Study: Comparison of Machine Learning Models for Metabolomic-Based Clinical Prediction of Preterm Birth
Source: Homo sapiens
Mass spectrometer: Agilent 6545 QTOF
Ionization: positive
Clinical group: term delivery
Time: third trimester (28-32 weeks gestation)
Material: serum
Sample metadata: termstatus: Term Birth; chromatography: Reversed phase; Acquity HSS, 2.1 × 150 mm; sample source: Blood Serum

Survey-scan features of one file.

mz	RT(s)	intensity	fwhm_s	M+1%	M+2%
544.336	614	2.2e3	6	26	-
561.381	614	1.6e3	13	-	-
702.443	614	7.8e2	12	-	-
343.223	615	2.2e3	4	23	-
475.959	615	7.4e2	13	-	-
474.305	615	6.0e2	12	-	-
319.223	615	2.2e3	5	21	-
280.654	615	1.4e3	5	30	-
560.880	616	2.9e3	12	20	-
345.166	616	1.7e3	4	20	-
552.365	617	7.4e2	14	-	-
678.453	617	5.9e2	14	-	-
421.793	617	2.6e3	11	15	-
287.198	617	1.8e3	4	20	-
204.138	618	1.1e3	4	-	-
826.556	618	1.2e3	11	-	-
461.284	618	8.6e2	13	78	-
431.314	618	7.2e2	4	-	-
117.959	618	6.2e2	104	-	-
538.867	619	3.2e3	11	58	-
530.353	619	8.9e2	11	-	-
422.295	619	1.2e3	10	-	-
677.953	619	7.2e2	13	-	-
680.431	619	1.2e3	13	73	-
825.553	620	3.3e3	11	-	-
820.597	620	6.9e2	12	-	-
542.347	620	1.2e3	13	37	-
431.278	620	6.6e2	11	-	-
655.939	620	9.8e2	15	-	-
539.869	620	6.1e2	13	-	-
259.631	621	6.9e2	4	-	-
413.280	621	6.6e2	11	-	-
659.420	621	5.9e2	12	-	-
480.308	621	3.9e3	4	22	-
502.289	621	1.3e3	4	39	-
409.767	621	9.7e2	7	-	-
425.275	621	7.9e2	10	-	-
166.580	621	7.3e2	3	-	-
656.441	621	7.1e2	13	-	-
178.088	622	3.3e3	4	21	-
795.542	622	2.8e3	8	32	9
438.297	622	2.2e3	4	20	-
291.161	622	1.1e3	3	44	-
198.601	622	1.0e3	4	-	-
586.451	622	9.9e2	8	-	-
399.174	622	2.4e3	4	22	-
658.417	622	1.9e3	12	70	-
328.179	622	1.7e3	3	40	-
333.166	622	8.8e2	3	-	-
393.157	623	1.6e3	4	-	-
416.165	623	1.1e3	3	-	-
224.093	623	9.5e2	3	-	-
221.117	623	8.7e2	4	-	-
409.266	623	1.8e3	9	-	-
347.182	623	1.0e3	4	-	-
460.278	623	8.5e2	4	-	-
333.145	623	2.7e3	3	18	-
504.325	623	5.7e2	15	-	-
249.184	624	2.7e3	3	-	-
367.244	624	8.1e2	3	-	-
587.271	624	6.3e2	3	-	-
285.153	624	2.7e3	4	31	-
513.341	625	2.5e3	3	23	-
575.315	625	1.7e3	3	30	-
569.300	625	1.7e3	3	32	-
508.338	625	1.1e3	12	-	-
489.338	625	6.9e2	4	-	-
576.409	625	2.4e3	4	28	-
365.134	625	6.7e2	3	-	-
519.833	626	3.6e3	13	34	-
516.854	626	3.6e3	12	55	-
341.207	626	9.7e2	8	-	-
399.780	626	7.5e2	13	-	-
434.754	626	6.0e2	5	59	-
247.227	626	5.8e2	3	-	-
402.258	626	3.9e3	13	39	-
263.198	626	2.2e3	5	-	-
636.405	626	2.5e3	13	-	-
445.313	626	1.9e3	4	22	-
776.571	626	1.0e3	10	-	-
612.322	627	6.1e2	4	-	-
634.428	627	9.0e2	14	42	-
401.286	627	4.3e3	4	20	-
533.148	627	6.8e2	3	-	-
104.107	628	2.0e3	6	-	-
289.641	628	1.2e3	6	45	-
451.229	628	9.9e2	4	-	-
637.407	628	6.8e2	12	-	-
140.068	628	1.3e3	7	-	-
502.326	628	7.1e2	7	-	-
480.344	629	2.0e3	6	-	-
636.906	629	1.6e3	14	-	-
353.229	629	6.8e2	5	-	-
482.359	629	2.7e3	5	24	-
503.258	630	1.9e3	3	26	-
633.927	630	1.4e3	14	-	-
294.206	630	1.1e3	3	-	-
299.161	630	4.4e3	4	14	-
249.124	630	2.6e3	4	22	-
322.237	630	2.0e3	4	-	-
497.245	630	1.6e3	3	26	-
441.284	630	7.2e2	3	-	-
260.657	630	5.9e2	8	-	-
271.190	630	5.7e2	4	-	-
221.117	630	7.0e2	4	-	-
612.415	631	1.2e3	13	-	-
379.208	631	6.5e2	4	-	-
495.342	632	2.0e3	13	-	-
611.913	632	1.7e3	14	27	-
614.391	632	3.9e3	12	57	-
547.380	632	3.0e3	8	-	-
486.327	632	9.7e2	12	54	-
495.307	632	6.8e2	13	-	-
732.545	633	9.9e2	12	-	-
335.182	633	5.6e2	5	-	-
497.820	633	3.8e3	11	32	-
494.841	633	3.6e3	12	-	-
380.245	634	1.1e3	9	43	-
321.239	634	5.9e2	11	-	-
590.903	635	5.6e2	13	-	-
592.880	636	2.6e3	14	-	-
331.186	636	6.3e2	4	-	-
581.386	636	6.1e2	9	-	-
475.807	637	3.7e3	12	-	-
459.789	637	6.3e2	9	-	-
317.208	637	6.9e2	6	-	-
592.378	638	4.5e3	13	22	-
473.329	638	1.8e3	12	-	-
590.402	638	1.4e3	13	-	-
399.198	638	1.1e3	4	27	-
589.901	639	2.2e3	12	-	-
236.164	639	1.8e3	3	15	-
927.620	639	1.0e3	8	45	-
299.161	639	7.9e2	4	-	-
709.451	639	6.7e2	14	-	-
399.250	639	4.4e3	3	16	-
262.144	639	3.3e3	4	16	-
199.094	639	1.9e3	4	25	-
464.313	639	1.6e3	8	-	-
161.096	639	9.0e2	4	-	-
444.307	639	7.0e2	4	-	-
178.581	640	4.2e3	4	24	-
472.827	640	3.3e3	13	-	-
296.153	640	1.3e3	3	26	-
688.518	641	8.8e2	10	-	-
480.631	641	7.1e2	16	-	-
687.438	642	1.1e3	13	-	-
684.960	642	7.7e2	12	-	-
567.887	642	2.6e3	12	61	-
283.224	642	7.8e2	5	-	-
721.469	642	7.0e2	7	43	-
559.373	642	6.3e2	11	58	-
687.939	643	7.9e2	11	-	-
568.891	643	6.6e2	12	-	-
503.354	643	8.1e2	7	29	-
571.368	644	1.0e3	12	-	-
883.594	644	1.2e3	13	-	-
450.814	645	2.8e3	12	-	-
371.275	645	6.5e2	12	-	-
331.187	645	5.7e2	5	-	-
397.197	645	6.2e2	4	-	-
451.316	646	1.3e3	11	36	-
327.250	646	6.4e2	11	-	-
453.794	646	2.9e3	12	30	-
465.956	646	6.7e2	13	-	-
442.301	646	6.4e2	11	48	-
421.254	647	6.0e2	3	-	-
335.124	647	1.2e3	3	-	-
567.349	648	2.1e3	5	28	-
662.948	649	9.3e2	13	85	-
537.361	649	5.8e2	12	-	-
367.187	649	9.3e2	6	-	-
546.376	649	1.8e3	13	-	-
665.425	649	1.5e3	13	-	-
533.345	650	6.0e2	32	-	-
545.875	650	3.0e3	12	21	-
665.927	650	1.0e3	12	49	-
409.198	651	2.9e3	4	28	-
508.375	651	8.5e2	9	-	-
548.854	651	3.0e3	12	-	-
428.801	651	1.6e3	11	55	-
431.279	653	4.5e3	12	40	-
649.448	653	2.7e3	9	-	-
438.287	653	2.4e3	8	42	-
641.436	653	9.5e2	9	-	-
643.412	654	2.2e3	14	61	-
314.305	654	1.3e3	3	-	-
853.584	654	9.6e2	9	-	-
650.451	654	7.5e2	10	-	-
518.367	655	1.3e3	3	-	-
269.247	655	1.1e3	4	-	-
490.336	655	1.1e3	3	32	-
695.396	655	1.1e3	3	32	-
517.273	655	8.1e2	2	-	-
839.568	655	2.0e3	9	37	-
640.934	655	1.2e3	13	35	-
339.157	655	1.1e3	4	-	-
341.154	655	6.6e2	3	-	-
834.613	655	6.0e2	9	-	-
465.245	656	7.5e2	4	-	-
